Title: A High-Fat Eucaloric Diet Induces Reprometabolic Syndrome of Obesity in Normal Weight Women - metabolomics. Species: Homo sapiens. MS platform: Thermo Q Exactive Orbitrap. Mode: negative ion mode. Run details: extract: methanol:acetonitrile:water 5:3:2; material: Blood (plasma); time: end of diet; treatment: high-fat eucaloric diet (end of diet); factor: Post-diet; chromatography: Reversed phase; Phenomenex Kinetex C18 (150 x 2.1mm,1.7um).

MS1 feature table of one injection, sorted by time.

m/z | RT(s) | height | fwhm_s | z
141.066 | 135 | 1.3e5 | 23 | -
246.100 | 135 | 1.1e5 | 4 | -
168.077 | 135 | 1.0e5 | 14 | -
793.582 | 135 | 9.4e4 | 25 | -
221.104 | 135 | 8.8e4 | 4 | -
186.086 | 135 | 8.2e4 | 6 | -
449.295 | 135 | 2.1e5 | 9 | -
723.518 | 135 | 1.5e5 | 30 | -
611.405 | 135 | 1.4e5 | 7 | -
427.182 | 135 | 9.9e4 | 13 | -
861.550 | 135 | 8.6e4 | 5 | -
237.149 | 136 | 1.9e5 | 2 | -
295.228 | 136 | 1.8e5 | 3 | -
818.592 | 136 | 1.1e5 | 28 | -
792.578 | 136 | 2.1e5 | 24 | -
84.725 | 136 | 8.9e4 | 21 | -
805.579 | 136 | 5.7e4 | 3 | -
766.536 | 136 | 1.2e5 | 26 | -
221.154 | 136 | 9.9e4 | 3 | -
267.197 | 136 | 7.6e4 | 2 | -
271.228 | 137 | 3.5e5 | 3 | -
243.196 | 137 | 2.7e5 | 6 | -
367.225 | 137 | 9.4e4 | 9 | -
341.174 | 137 | 1.6e5 | 14 | -
431.318 | 137 | 1.2e5 | 3 | -
250.085 | 137 | 9.0e4 | 3 | -
389.257 | 137 | 8.4e4 | 6 | -
209.083 | 137 | 7.1e4 | 2 | -
149.071 | 137 | 6.0e4 | 2 | -
129.029 | 137 | 5.6e4 | 2 | -
233.155 | 138 | 3.8e5 | 2 | -
215.068 | 138 | 7.0e4 | 3 | -
387.294 | 138 | 5.6e4 | 4 | -
135.075 | 138 | 8.7e4 | 8 | -
166.040 | 139 | 2.9e5 | 2 | -
149.008 | 139 | 1.6e5 | 1 | -
164.057 | 139 | 7.6e4 | 3 | -
313.239 | 139 | 3.4e5 | 3 | -
433.103 | 139 | 1.6e5 | 1 | -
387.098 | 139 | 1.2e5 | 2 | -
